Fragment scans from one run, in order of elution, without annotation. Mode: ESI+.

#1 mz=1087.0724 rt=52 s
mz,intensity
166.089,72
167.041,143
168.036,68
169.042,69
226.992,70
304.926,45
339.944,99
398.843,85
431.970,65
453.943,50
457.984,44
565.982,51
570.907,46
677.988,61
789.990,219
806.727,48
922.011,999
923.011,236
944.046,71

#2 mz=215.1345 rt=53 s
mz,intensity
117.073,872
169.953,872
205.042,999

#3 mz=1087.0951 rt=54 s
mz,intensity
151.008,66
166.088,151
167.039,87
167.086,87
168.042,88
169.131,65
250.916,43
370.968,68
545.959,81
565.943,43
565.979,42
566.963,46
677.976,125
757.044,41
773.966,84
789.978,119
790.016,58
808.015,41
815.901,51
922.008,999
923.006,336
924.016,46
943.984,135

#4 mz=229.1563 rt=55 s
mz,intensity
139.076,156
141.959,166
159.974,126
163.937,177
184.118,111
191.924,222
210.972,129
229.152,999

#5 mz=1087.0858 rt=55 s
mz,intensity
157.077,43
165.049,49
166.087,119
167.041,67
168.039,80
238.953,46
380.839,41
458.949,46
565.959,82
790.005,42
919.595,41
922.012,999
923.017,101

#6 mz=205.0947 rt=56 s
mz,intensity
95.047,181
118.068,154
128.950,57
146.061,217
146.961,46
163.959,125
169.084,190
181.969,100
186.954,92
187.004,127
188.072,999
189.075,54
205.097,244

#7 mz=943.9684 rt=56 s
mz,intensity
470.790,757
544.985,485
556.975,469
574.919,605
666.944,999
760.199,288
917.843,621
923.924,303

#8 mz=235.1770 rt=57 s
mz,intensity
86.095,999
179.067,284
217.108,218

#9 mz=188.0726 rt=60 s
mz,intensity
84.961,177
113.966,143
146.961,94
165.987,151
169.083,160
169.115,43
181.950,337
188.071,999

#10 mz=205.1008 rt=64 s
mz,intensity
103.051,57
118.067,134
144.082,47
146.058,99
169.093,64
170.061,64
186.009,49
188.069,999
189.070,84
190.071,61
205.101,111

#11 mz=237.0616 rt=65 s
mz,intensity
86.096,999
159.075,369
179.067,729
196.918,189
212.966,450
214.935,450
218.047,567
220.055,189
235.178,342
235.283,207

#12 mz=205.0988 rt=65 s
mz,intensity
96.083,87
114.975,82
132.078,67
146.059,55
146.959,71
159.092,62
188.068,999
189.081,149
189.112,63

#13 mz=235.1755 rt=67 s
mz,intensity
86.097,999
175.112,62
198.918,71
207.045,111
216.139,71
217.102,63

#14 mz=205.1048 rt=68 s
mz,intensity
84.963,55
118.066,97
129.106,76
130.061,99
132.080,71
146.056,285
147.060,87
170.058,99
177.075,61
188.070,999
189.074,138

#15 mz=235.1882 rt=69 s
mz,intensity
86.097,999
98.095,154
209.064,43
217.103,258

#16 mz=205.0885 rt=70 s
mz,intensity
118.946,49
146.057,102
188.070,999
188.988,52
189.074,121

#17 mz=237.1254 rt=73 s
mz,intensity
194.083,224
235.177,999

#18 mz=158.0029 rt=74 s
mz,intensity
99.082,999
116.975,767
125.004,321
146.955,928
158.003,785

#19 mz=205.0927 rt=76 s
mz,intensity
95.086,75
132.080,118
144.082,119
145.927,52
146.059,217
158.006,67
159.083,88
165.102,52
170.060,82
177.095,59
178.046,59
188.071,999
189.069,77

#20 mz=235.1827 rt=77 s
mz,intensity
86.098,233
100.076,14
152.020,31
173.104,37
178.043,45
199.092,67
217.107,42
217.169,40
235.179,999

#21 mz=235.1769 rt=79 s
mz,intensity
86.096,197
127.078,35
136.072,21
151.936,22
235.179,999

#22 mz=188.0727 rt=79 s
mz,intensity
97.970,83
120.972,86
146.062,95
147.070,79
159.962,81
161.949,87
163.939,108
164.117,60
171.080,84
181.946,184
188.070,999

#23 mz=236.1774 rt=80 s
mz,intensity
86.098,999
87.102,229
177.127,241
179.046,46
202.990,225

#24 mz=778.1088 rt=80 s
mz,intensity
157.085,999
158.087,51
233.986,135
385.230,73
501.193,92
628.039,56
643.990,60
694.014,225
736.030,159

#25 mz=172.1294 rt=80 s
mz,intensity
91.900,233
101.018,78
122.017,141
130.085,261
150.010,81
162.005,215
172.130,999

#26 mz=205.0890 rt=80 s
mz,intensity
144.078,41
146.063,133
165.112,79
169.084,64
188.071,999
189.072,58

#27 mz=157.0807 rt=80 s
mz,intensity
111.969,109
125.000,69
139.962,76
143.016,101
157.083,999

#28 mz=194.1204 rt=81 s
mz,intensity
167.020,146
170.168,71
172.985,206
177.105,50
187.029,85
194.118,999

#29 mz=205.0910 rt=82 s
mz,intensity
142.086,42
146.059,114
170.064,82
188.071,999
189.072,143
205.093,247

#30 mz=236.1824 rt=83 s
mz,intensity
86.095,119
87.100,230
159.064,98
166.098,82
207.052,79
219.175,159
236.183,999

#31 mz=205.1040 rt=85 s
mz,intensity
133.087,70
146.062,246
149.137,40
159.093,80
170.060,118
171.098,65
181.948,52
185.974,64
186.995,47
188.070,999
189.074,70

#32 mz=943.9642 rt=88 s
mz,intensity
320.128,999
479.883,200
486.591,327
512.797,454
515.059,472
538.933,563
612.649,509
646.869,599
676.823,509
680.659,835
796.124,327
876.665,509
911.884,981
939.459,400

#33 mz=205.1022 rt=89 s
mz,intensity
146.059,163
188.071,999
189.075,137
205.099,292

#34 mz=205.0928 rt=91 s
mz,intensity
118.062,58
132.078,53
144.081,55
146.059,198
147.065,62
159.089,60
163.937,63
169.081,63
186.964,64
188.072,999
189.072,78

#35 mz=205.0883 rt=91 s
mz,intensity
132.082,51
144.078,46
146.056,69
188.070,999
189.074,226

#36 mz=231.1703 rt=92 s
mz,intensity
84.958,115
131.969,189
191.067,53
205.015,210
208.970,152
214.099,152
214.154,152
224.978,374
227.977,292
231.167,999

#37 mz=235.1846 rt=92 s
mz,intensity
86.095,999
175.139,251
200.997,152
217.157,149

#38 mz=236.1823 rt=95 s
mz,intensity
86.096,999
165.801,385
195.095,106
236.185,709

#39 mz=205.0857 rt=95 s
mz,intensity
144.082,70
146.064,144
188.070,999
189.073,190

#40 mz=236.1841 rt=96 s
mz,intensity
86.097,999
87.094,117
162.091,142
174.981,101
210.996,208
236.188,624

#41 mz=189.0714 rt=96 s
mz,intensity
97.993,773
146.063,999
165.009,586
170.058,946
175.979,999
189.074,919

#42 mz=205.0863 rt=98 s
mz,intensity
129.052,65
146.063,56
159.089,84
160.076,75
170.057,46
186.957,48
188.070,999
189.074,212

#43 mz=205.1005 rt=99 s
mz,intensity
116.002,43
119.972,42
146.064,120
159.090,55
188.070,999
189.072,123

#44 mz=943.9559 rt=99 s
mz,intensity
181.083,999
326.285,773
367.882,645
528.691,564
565.930,387
590.791,419
601.861,790
604.240,387
622.040,580
635.071,741
639.021,322
649.950,371
684.697,419
739.041,516
771.063,516
798.911,806
820.773,532

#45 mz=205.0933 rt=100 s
mz,intensity
114.053,49
144.082,49
146.060,139
186.006,56
188.071,999
189.071,148

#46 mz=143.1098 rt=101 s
mz,intensity
84.962,212
98.104,221
113.967,208
120.028,279
125.055,230
125.099,203
135.983,252
143.107,999

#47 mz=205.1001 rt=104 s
mz,intensity
146.064,59
159.095,47
188.070,999
189.074,150
205.097,222

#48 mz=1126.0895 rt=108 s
mz,intensity
188.070,513
189.078,55
205.096,999
206.100,164
207.109,62
489.037,47
645.028,40
790.977,56
847.010,42
922.019,248
923.020,43
944.000,40

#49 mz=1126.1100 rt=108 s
mz,intensity
188.068,340
189.073,119
205.096,999
206.093,52
206.110,62
207.066,56
318.913,44
436.960,55
594.988,44
643.993,70
677.983,80
719.915,46
730.764,84
791.955,42
848.990,50
922.012,514
923.008,93

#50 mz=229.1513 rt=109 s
mz,intensity
109.097,125
116.056,309
116.077,282
118.088,999
135.950,178
159.973,434
183.111,481
229.150,790

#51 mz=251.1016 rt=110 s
mz,intensity
123.077,201
183.098,171
233.168,139
248.027,163
251.103,999

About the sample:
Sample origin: Homo sapiens
MS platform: maXis
Study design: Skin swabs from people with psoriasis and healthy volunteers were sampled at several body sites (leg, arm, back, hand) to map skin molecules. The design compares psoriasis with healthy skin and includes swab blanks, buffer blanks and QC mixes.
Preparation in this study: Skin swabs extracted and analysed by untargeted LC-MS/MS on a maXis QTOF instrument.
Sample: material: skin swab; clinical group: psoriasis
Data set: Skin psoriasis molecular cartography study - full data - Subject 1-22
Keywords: Skin, Psoriasis
